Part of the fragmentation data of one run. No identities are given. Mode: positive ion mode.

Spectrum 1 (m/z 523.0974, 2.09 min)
61.898 5
73.048 15
91.058 100
163.832 5
167.056 20
225.042 6
266.062 6
299.063 7
301.059 11
344.977 12
359.029 29
418.993 14

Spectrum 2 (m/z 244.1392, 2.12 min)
101.009 8
119.019 100
119.074 4
137.030 68
142.035 72
160.045 34
161.066 78
179.076 71
184.082 7
202.093 5
228.041 5

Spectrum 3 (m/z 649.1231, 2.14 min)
61.050 58
70.082 74
81.889 77
126.998 91
174.112 76
439.355 80
556.120 100

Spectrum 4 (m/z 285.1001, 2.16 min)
225.043 100
225.062 32
226.043 6
227.021 15
227.041 60
229.000 8
229.021 10
247.012 4
268.978 14

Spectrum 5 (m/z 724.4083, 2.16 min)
59.316 21
68.573 20
69.784 20
70.526 21
72.735 23
76.878 20
88.113 100
92.156 35
95.603 26
154.469 26
455.529 25

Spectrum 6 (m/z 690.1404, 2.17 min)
91.058 67
153.033 56
167.056 100
218.134 54
534.963 73
586.655 68

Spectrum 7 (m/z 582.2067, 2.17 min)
59.726 88
60.443 89
62.134 81
67.658 75
69.139 78
69.630 91
70.619 98
73.982 86
106.493 100
119.702 87
239.185 97

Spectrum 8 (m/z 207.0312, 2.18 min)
70.477 85
104.853 86
129.124 100

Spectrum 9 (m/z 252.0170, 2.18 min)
81.911 24
101.913 28
106.100 29
168.057 39
229.001 100
230.999 36
247.011 65

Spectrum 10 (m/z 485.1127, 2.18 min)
68.102 86
76.017 88
112.107 95
168.871 100

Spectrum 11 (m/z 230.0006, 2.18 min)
58.995 77
63.327 74
65.486 100
75.712 82
81.467 78
180.059 84
189.458 90

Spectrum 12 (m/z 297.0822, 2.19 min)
73.048 10
91.058 24
225.043 11
256.264 5
266.999 20
281.051 24
283.030 100

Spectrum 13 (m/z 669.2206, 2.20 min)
57.286 4
59.061 100
85.828 5
91.561 4
130.273 4
176.345 4
242.789 5
359.477 8

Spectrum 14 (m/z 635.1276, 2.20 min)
63.069 16
220.137 23
294.231 19
320.799 20
611.199 23
635.133 100

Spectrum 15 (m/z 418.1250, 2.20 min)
91.058 75
135.081 45
140.957 38
167.811 35
191.107 78
199.142 37
209.118 50
213.243 37
288.006 45
293.185 39
311.913 39
358.068 100

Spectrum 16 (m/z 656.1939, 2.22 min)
91.058 100
258.157 38
291.276 38
420.361 42
618.790 41

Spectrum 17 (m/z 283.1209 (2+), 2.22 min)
223.064 55
225.043 100
227.022 13
301.060 10

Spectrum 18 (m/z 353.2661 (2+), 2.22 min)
50.256 28
50.341 28
67.133 37
84.454 31
89.209 35
105.670 32
115.540 33
125.871 39
127.754 35
265.353 37
273.928 41
353.266 100

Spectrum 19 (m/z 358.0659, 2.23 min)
73.048 15
91.058 100
92.057 10
92.062 13
93.038 7
93.055 21
103.059 7
191.107 36
271.977 9
286.009 14
287.007 20
288.007 41
299.060 10
300.062 39
358.067 22

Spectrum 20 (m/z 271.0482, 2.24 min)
81.047 76
92.161 100
100.202 70
112.516 66
242.599 68

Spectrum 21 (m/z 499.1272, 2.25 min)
61.288 70
65.247 65
72.810 100
87.370 72
95.949 78
97.336 71
218.807 75

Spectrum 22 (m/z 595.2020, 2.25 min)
59.061 100
73.048 4
91.058 13
167.055 9

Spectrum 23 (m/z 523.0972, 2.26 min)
73.048 20
91.058 100
167.055 33
177.023 4
286.137 5
299.061 7
301.060 8
342.995 7
344.975 11
359.027 29
400.982 5
418.995 29
422.312 4
482.694 4

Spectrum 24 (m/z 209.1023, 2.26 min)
135.080 40
149.023 40
149.044 8
167.055 100
169.035 6
209.101 9

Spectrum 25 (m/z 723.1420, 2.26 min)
51.085 60
54.302 66
70.851 70
77.505 73
78.383 66
84.202 64
86.955 80
92.155 100
265.325 81

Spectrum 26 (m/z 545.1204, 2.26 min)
63.324 94
75.827 87
103.667 89
131.661 88
152.109 100
243.830 83
496.747 95

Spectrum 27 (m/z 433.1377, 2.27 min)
91.058 100
93.055 24
344.976 33
359.032 25
386.059 22

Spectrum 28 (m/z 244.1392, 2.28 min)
68.997 4
101.009 9
119.019 100
124.025 7
137.029 79
142.035 66
160.045 34
161.066 86
179.076 71
206.157 5
228.040 6

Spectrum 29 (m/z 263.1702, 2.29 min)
64.999 6
73.917 6
101.009 7
119.019 100
137.029 63
161.041 12
161.066 94
179.076 86

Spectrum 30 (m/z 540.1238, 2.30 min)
73.048 22
73.905 9
91.058 100
97.977 8
105.067 10
137.892 10
167.055 20
223.064 34
225.043 16
288.007 12
299.062 23
344.978 10
358.068 25
359.028 19
400.983 12
415.036 20
418.994 82
489.054 14

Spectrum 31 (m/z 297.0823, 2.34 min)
73.048 4
91.058 27
225.043 14
237.079 12
256.263 12
267.000 17
281.051 24
283.030 100

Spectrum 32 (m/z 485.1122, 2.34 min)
69.101 23
73.036 19
91.058 22
116.924 22
363.022 28
485.111 100

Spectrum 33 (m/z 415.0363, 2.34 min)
73.048 20
91.058 100
285.009 12
344.976 67
355.069 20
415.037 13

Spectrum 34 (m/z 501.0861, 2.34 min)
65.002 92
130.039 94
171.110 85
478.234 100

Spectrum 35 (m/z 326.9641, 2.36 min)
50.555 87
50.633 72
60.916 86
62.634 86
67.979 83
71.276 85
82.760 86
90.145 90
116.913 97
190.516 93
295.600 100

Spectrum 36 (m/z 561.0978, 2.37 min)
71.230 100
86.844 96
105.694 95
226.055 88
236.193 92
364.994 87

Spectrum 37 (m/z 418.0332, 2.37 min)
83.885 24
91.058 55
135.081 28
191.106 100
209.117 40
346.974 31
347.974 60
358.065 33

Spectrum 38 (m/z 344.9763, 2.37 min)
88.869 29
95.064 37
195.034 35
261.030 100
268.979 58
344.977 84

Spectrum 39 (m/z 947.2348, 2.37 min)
66.059 70
134.860 82
383.304 87
423.000 97
534.913 90
818.543 100

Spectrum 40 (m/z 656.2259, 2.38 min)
91.058 100
107.920 77
128.110 76
137.003 73
169.147 67
204.043 69
319.242 74
327.715 97
456.952 72
631.737 95

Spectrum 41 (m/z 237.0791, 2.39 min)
80.915 9
84.904 9
98.055 8
105.928 9
176.862 9
223.064 21
237.079 100

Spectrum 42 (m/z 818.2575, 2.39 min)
59.061 100
80.943 10
95.090 10
262.907 12
294.039 14
382.127 12
602.342 14

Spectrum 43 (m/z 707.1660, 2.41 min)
52.917 59
53.324 60
54.319 62
56.842 59
91.233 74
92.156 100
96.230 71
114.814 70
122.621 69
243.023 78
560.946 78

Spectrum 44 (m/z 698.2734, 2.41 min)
382.781 84
603.338 83
625.783 93
692.818 100

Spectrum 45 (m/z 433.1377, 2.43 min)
73.048 18
74.053 21
91.058 100
295.305 18
359.024 22

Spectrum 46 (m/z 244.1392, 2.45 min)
101.009 11
119.019 100
137.029 66
142.035 54
160.045 28
161.066 64
179.076 60
184.082 7
228.042 5

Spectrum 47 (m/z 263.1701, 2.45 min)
104.993 5
119.019 91
137.030 63
161.041 18
161.066 100
179.053 8
179.076 84

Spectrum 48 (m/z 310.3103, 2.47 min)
55.685 86
61.676 80
142.397 91
184.071 84
242.138 100

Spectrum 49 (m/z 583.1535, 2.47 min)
72.936 18
73.048 30
91.058 100
132.058 21
259.243 21
343.296 20

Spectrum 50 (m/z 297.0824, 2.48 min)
73.048 5
86.923 4
91.058 20
128.945 5
225.043 15
237.079 6
251.980 5
256.264 12
265.021 6
266.999 15
281.051 23
283.030 100

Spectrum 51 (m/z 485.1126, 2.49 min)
51.190 60
54.424 54
55.881 59
59.704 63
61.198 68
94.368 62
138.274 78
168.142 77
170.100 71
184.379 75
485.110 100

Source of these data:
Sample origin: Homo sapiens
MS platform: Thermo Scientific Q Exactive Orbitrap
Study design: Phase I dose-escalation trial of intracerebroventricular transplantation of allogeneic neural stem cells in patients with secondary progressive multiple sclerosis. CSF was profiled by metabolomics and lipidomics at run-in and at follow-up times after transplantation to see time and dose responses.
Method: lipidomics positive mode
Clinical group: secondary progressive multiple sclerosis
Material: cerebrospinal fluid
Treatment: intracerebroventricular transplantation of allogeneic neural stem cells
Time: run-in start (before transplantation)
Project: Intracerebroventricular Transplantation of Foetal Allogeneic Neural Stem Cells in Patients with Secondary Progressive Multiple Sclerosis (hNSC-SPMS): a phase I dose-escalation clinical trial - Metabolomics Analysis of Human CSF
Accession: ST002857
